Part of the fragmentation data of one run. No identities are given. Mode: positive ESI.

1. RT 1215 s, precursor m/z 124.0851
mass_to_charge: [82.0654, 83.0601, 122.0964, 124.0872]
I: [24, 85, 333, 999]

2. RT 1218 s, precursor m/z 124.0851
mass_to_charge: [77.0387, 83.0608, 106.0648, 122.0967, 124.0872]
I: [25, 58, 29, 251, 999]

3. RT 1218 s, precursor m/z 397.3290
mass_to_charge: [396.4570, 397.3295]
I: [38, 999]

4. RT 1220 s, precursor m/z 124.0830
mass_to_charge: [83.0603, 106.0650, 122.0964]
I: [139, 108, 999]

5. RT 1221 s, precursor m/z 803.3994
mass_to_charge: [86.0967, 184.0733, 185.0759, 198.9647, 270.9859, 329.0279, 555.2205, 575.1888, 581.4174, 803.3979]
I: [19, 110, 13, 15, 18, 46, 27, 30, 21, 999]

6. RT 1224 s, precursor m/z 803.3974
mass_to_charge: [86.0966, 184.0740, 198.9651, 228.9763, 270.9855, 286.9815, 288.9965, 329.0284, 555.2207, 575.1897, 581.4168, 803.3990]
I: [10, 62, 21, 11, 21, 15, 10, 40, 21, 29, 10, 999]

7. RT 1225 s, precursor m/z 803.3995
mass_to_charge: [86.0966, 125.0002, 168.9549, 184.0736, 198.9647, 228.9756, 270.9854, 286.9809, 288.9976, 329.0279, 555.2214, 575.1904, 576.1889, 803.3986]
I: [16, 10, 9, 80, 17, 12, 18, 11, 11, 32, 30, 38, 8, 999]

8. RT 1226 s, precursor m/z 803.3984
mass_to_charge: [124.9994, 168.9539, 184.0731, 198.9648, 228.9755, 270.9853, 286.9816, 288.9960, 329.0270, 555.2199, 556.2258, 575.1898, 803.3981]
I: [9, 11, 83, 14, 13, 25, 9, 13, 41, 33, 10, 36, 999]

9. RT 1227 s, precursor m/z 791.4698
mass_to_charge: [67.0545, 81.0699, 85.0283, 91.0543, 97.0285, 489.2462, 490.2495, 543.2919, 563.4630, 791.4696]
I: [14, 13, 17, 26, 13, 50, 29, 17, 29, 999]

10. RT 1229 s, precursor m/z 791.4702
mass_to_charge: [91.0543, 489.2460, 543.2924, 563.4644, 791.4705]
I: [37, 54, 32, 75, 999]

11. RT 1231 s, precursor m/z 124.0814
mass_to_charge: [83.0602, 122.0966]
I: [76, 999]

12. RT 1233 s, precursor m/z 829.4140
mass_to_charge: [329.0289, 829.4128]
I: [48, 999]

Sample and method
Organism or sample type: Pseudo-nitzschia multistriata
Instrument: Bruker Daltonics maXis series
Material: cell pellet endo-metabolites
Medium: artificial sea water
Title: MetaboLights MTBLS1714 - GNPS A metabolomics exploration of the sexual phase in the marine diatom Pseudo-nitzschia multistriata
